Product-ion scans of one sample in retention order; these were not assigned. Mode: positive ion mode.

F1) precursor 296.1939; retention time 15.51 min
No. m/z abundance
1 279.1428 100
2 195.0609 58
3 184.0181 49
4 296.1929 45
5 235.9469 40
6 236.0596 32
7 149.0218 29
8 88.1149 24
9 135.0070 24
10 213.1215 15
11 205.1068 15
12 191.0978 14
13 166.0071 13
14 149.0324 13
15 279.1634 9
16 209.1664 8

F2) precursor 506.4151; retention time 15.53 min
No. m/z abundance
1 116.1427 100
2 506.4175 98
3 88.1162 34
4 421.0079 15
5 401.9867 5
6 325.9521 4
7 102.1248 2
8 100.1095 2

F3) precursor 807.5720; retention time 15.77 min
No. m/z abundance
1 807.5710 100
2 184.0720 11
3 744.4618 6
4 722.4755 5
5 744.4359 1
6 185.0725 1

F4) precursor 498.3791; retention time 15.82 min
No. m/z abundance
1 498.3726 100
2 413.2652 65
3 372.9725 32
4 88.1127 18

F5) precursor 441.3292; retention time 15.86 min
No. m/z abundance
1 441.3351 100
2 380.9491 43
3 261.0324 30

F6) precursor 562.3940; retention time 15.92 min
No. m/z abundance
1 562.3989 100
2 88.1125 11

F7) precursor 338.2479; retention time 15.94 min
No. m/z abundance
1 338.2520 100
2 104.9920 33
3 88.1115 15
4 158.9893 12
5 82.9483 12
6 100.1143 12
7 255.9781 11
8 209.1255 10
9 321.2108 8
10 253.0302 7
11 102.1233 7
12 296.1566 4
13 237.1571 4
14 158.0088 3

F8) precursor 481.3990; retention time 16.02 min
No. m/z abundance
1 481.3938 100
2 88.1117 16
3 413.2764 11
4 257.0014 6
5 89.1157 5
6 421.2162 4

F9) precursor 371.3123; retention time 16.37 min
No. m/z abundance
1 59.0629 100
2 107.9707 68
3 88.1146 38

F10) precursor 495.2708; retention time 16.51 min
No. m/z abundance
1 413.2668 100
2 495.2669 25
3 374.8785 4
4 301.1368 4
5 102.1301 2
6 434.9364 2

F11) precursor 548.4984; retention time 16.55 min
No. m/z abundance
1 548.5007 100
2 475.4101 97
3 419.3584 67
4 489.2500 40
5 149.0594 37
6 88.1134 21
7 107.0504 17
8 531.3455 12
9 317.1042 11
10 468.3726 11
11 167.0688 10
12 531.4644 9
13 531.3813 6
14 204.9788 5
15 419.3327 5
16 313.2342 4
17 102.1305 4
18 167.0749 3
19 102.1241 3

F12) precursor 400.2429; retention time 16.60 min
No. m/z abundance
1 383.2791 100
2 271.1546 69
3 88.1123 18
4 339.9678 14
5 121.0624 6
6 165.0908 4
7 277.2118 3
8 133.0858 3

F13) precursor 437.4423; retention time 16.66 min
No. m/z abundance
1 437.4394 100
2 88.1124 82
3 377.2404 72
4 256.9705 63
5 377.2062 51
6 350.2176 49
7 377.0481 34
8 377.1857 34
9 350.1925 33
10 256.9516 31
11 392.2841 26
12 377.1289 25
13 256.9580 21
14 377.0673 17
15 333.1369 16
16 419.3289 9
17 409.2770 9
18 265.1617 7

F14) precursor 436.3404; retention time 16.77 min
No. m/z abundance
1 436.3416 100
2 263.0571 34
3 391.2867 22
4 358.9393 18
5 149.0251 17
6 348.0250 16
7 271.9751 11
8 350.9277 10
9 316.0125 9
10 376.0201 8
11 353.1933 7
12 315.9919 7
13 307.1256 7
14 88.1164 6
15 205.0209 6
16 419.3179 3
17 373.0429 3
18 331.9651 2
19 262.9742 2
20 169.9115 2

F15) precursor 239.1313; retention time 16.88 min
No. m/z abundance
1 80.9494 100
2 84.0808 51
3 163.0813 28
4 102.1288 17

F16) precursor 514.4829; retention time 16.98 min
No. m/z abundance
1 88.1136 100
2 514.4760 69
3 413.2695 16
4 100.1129 6

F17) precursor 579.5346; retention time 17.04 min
No. m/z abundance
1 579.5317 100
2 579.4076 28
3 579.3689 16
4 579.2984 15
5 579.3459 2

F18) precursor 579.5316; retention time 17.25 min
No. m/z abundance
1 579.5338 100
2 579.3790 14
3 579.3214 12
4 579.4188 11
5 579.2707 9
6 579.3455 7
7 579.4562 5

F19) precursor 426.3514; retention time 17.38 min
No. m/z abundance
1 88.1135 100
2 100.1120 32

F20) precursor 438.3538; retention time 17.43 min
No. m/z abundance
1 438.3588 100
2 100.1119 13
3 317.8980 12

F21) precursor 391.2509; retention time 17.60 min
No. m/z abundance
1 149.0230 100
2 167.0334 18
3 279.1594 16
4 261.1482 5
5 113.1326 4
6 71.0874 4
7 121.0299 2

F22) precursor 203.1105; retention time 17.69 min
No. m/z abundance
1 82.9989 100
2 143.0533 89
3 101.0096 61
4 203.1079 60
5 102.1255 33
6 142.9782 22

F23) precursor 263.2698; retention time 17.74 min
No. m/z abundance
1 104.9927 100
2 143.0544 86
3 203.1129 82
4 101.0088 44
5 203.0746 38
6 82.9996 33
7 143.0182 30
8 132.1384 25
9 180.9769 18
10 101.9509 15
11 263.2738 14
12 202.9755 11
13 245.1008 7
14 162.0068 6
15 142.9758 5
16 105.0279 5
17 86.0977 4
18 203.0330 3
19 181.0119 3
20 161.0674 3
21 204.9746 3
22 222.0645 2
23 220.9748 2
24 146.1551 2

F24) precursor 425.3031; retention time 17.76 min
No. m/z abundance
1 364.9727 100
2 365.0481 82
3 260.9880 77
4 88.1114 65
5 320.9222 64
6 304.9433 37
7 362.9689 36
8 363.0396 36
9 279.0005 32
10 416.9140 29
11 172.9843 28
12 365.1065 27
13 282.9788 24
14 264.9622 23
15 238.9197 22
16 304.9663 17
17 196.9226 13
18 282.9685 12
19 277.0225 8
20 172.9750 6

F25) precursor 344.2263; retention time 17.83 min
No. m/z abundance
1 327.0121 100
2 327.0783 86
3 251.0000 47
4 174.9935 38
5 98.9852 37
6 344.2261 36
7 327.2018 18
8 327.1047 8
9 215.0249 6

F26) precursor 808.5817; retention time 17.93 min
No. m/z abundance
1 808.5766 100
2 184.0724 12

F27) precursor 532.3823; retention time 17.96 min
No. m/z abundance
1 532.3812 100
2 515.3481 18
3 403.2386 14
4 321.2321 2

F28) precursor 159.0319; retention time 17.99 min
No. m/z abundance
1 98.9753 100
2 54.9901 20
3 159.0333 5

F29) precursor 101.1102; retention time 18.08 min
No. m/z abundance
1 101.1129 100
2 59.0644 26
3 84.0916 21
4 56.0621 15
5 55.0589 12
6 56.0715 3
7 54.0505 2
8 82.9984 1
9 72.9339 1

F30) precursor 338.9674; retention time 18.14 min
No. m/z abundance
1 219.0114 100
2 219.0294 76
3 158.9954 65
4 256.9595 21
5 256.9776 21
6 98.9787 13

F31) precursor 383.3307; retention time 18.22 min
No. m/z abundance
1 383.3350 100
2 322.9940 35
3 338.9980 15
4 130.9371 13
5 172.9873 11
6 174.9438 9
7 260.9624 9
8 234.9784 8
9 218.9483 8
10 200.9316 8
11 180.9795 7
12 262.9532 7
13 158.9575 5
14 256.9898 4
15 257.0029 4
16 256.9684 2

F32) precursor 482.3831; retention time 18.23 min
No. m/z abundance
1 482.3807 100
2 100.1159 18
3 422.0243 5

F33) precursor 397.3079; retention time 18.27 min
No. m/z abundance
1 256.9668 100
2 216.9498 98
3 317.0229 18
4 232.9055 9
5 214.9543 9
6 59.0653 7
7 336.8914 6
8 276.9277 5
9 276.9489 5

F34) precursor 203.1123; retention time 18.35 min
No. m/z abundance
1 143.0562 100
2 101.0092 56
3 203.1129 56
4 82.9987 42
5 143.0175 14
6 143.0309 10
7 161.0633 5

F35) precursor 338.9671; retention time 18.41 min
No. m/z abundance
1 338.9660 100
2 256.9632 53
3 219.0070 7
4 180.9707 6
5 174.9365 6
6 158.9994 6
7 100.1109 2

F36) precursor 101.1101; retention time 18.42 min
No. m/z abundance
1 101.1092 100
2 56.0599 41
3 84.0912 38
4 55.0626 22
5 59.0610 17
6 59.0733 5
7 55.0557 5

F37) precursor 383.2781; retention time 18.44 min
No. m/z abundance
1 322.9919 100
2 130.9345 35
3 172.9780 30
4 338.9970 28
5 322.9530 15
6 180.9831 15
7 234.9915 12
8 296.9498 11
9 278.9814 11
10 256.9687 10
11 236.9797 10
12 218.9463 10
13 214.9626 10
14 262.8961 8
15 112.9232 8
16 218.9077 7
17 339.0198 3
18 219.0142 2
19 216.9533 2
20 216.9678 2
21 158.9273 2

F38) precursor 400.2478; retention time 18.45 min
No. m/z abundance
1 383.2775 100
2 271.1531 78
3 88.1139 21
4 338.9737 20
5 400.2503 16
6 339.9772 13
7 383.3027 13
8 121.0667 13
9 165.0944 10
10 214.9528 8
11 271.1736 7
12 256.9729 6
13 215.9555 4
14 89.0568 3
15 339.9950 2
16 233.1851 2

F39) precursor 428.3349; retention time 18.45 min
No. m/z abundance
1 271.1480 100
2 100.1138 96
3 299.1454 85
4 102.1327 27
5 307.9409 26
6 88.1116 24
7 428.3324 17
8 121.0681 17
9 209.1151 5

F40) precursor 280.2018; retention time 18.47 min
No. m/z abundance
1 98.9757 100
2 160.0354 71
3 159.0318 45
4 99.9801 39
5 220.0956 38
6 160.0025 33
7 158.9996 32
8 220.0624 29
9 238.1571 23
10 159.0114 12
11 149.0210 10
12 202.0427 9
13 220.0506 8
14 220.0265 8
15 219.0917 8
16 220.0833 7
17 54.9886 7
18 150.0240 7
19 263.1492 6
20 220.0150 3
21 177.0046 2

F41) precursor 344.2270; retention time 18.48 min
No. m/z abundance
1 327.0090 100
2 327.0787 94
3 250.9984 67
4 98.9855 51
5 174.9891 49
6 327.2023 43
7 251.0416 30
8 327.0320 10
9 256.9652 9
10 233.0377 9
11 133.0886 7
12 283.1664 6
13 152.0609 4
14 151.0561 4
15 80.9735 2
16 309.1919 2

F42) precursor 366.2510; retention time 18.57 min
No. m/z abundance
1 279.0916 100
2 88.1122 45
3 201.0418 20
4 100.1105 17
5 324.1920 14
6 218.0227 12
7 185.9717 11
8 200.0165 10
9 306.1590 10
10 169.0889 10
11 156.9663 10
12 265.1275 10
13 199.0116 6
14 157.9670 5
15 261.9361 4

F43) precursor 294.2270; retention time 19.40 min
No. m/z abundance
1 221.1145 100
2 203.1062 92
3 100.1138 83
4 161.0945 79
5 173.9963 64
6 277.2337 54
7 234.0526 49
8 157.0493 40
9 277.1909 40
10 211.1537 39
11 174.0339 35
12 168.0753 28
13 277.1765 27
14 252.1402 26
15 238.1161 25
16 235.1438 25
17 84.0826 25
18 113.9469 23
19 102.1253 16
20 177.9697 14
21 132.9629 12
22 235.1720 8
23 131.9517 6

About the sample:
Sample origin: Rattus norvegicus
Treatment: rest (no exercise)
Method: positive mode
Strain: low capacity runner (LCR)
Material: isolated skeletal muscle mitochondria (gastrocnemius)
Title: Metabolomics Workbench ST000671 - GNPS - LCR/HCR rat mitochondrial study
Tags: Metabolomics Workbench, ST000671, MS analysis
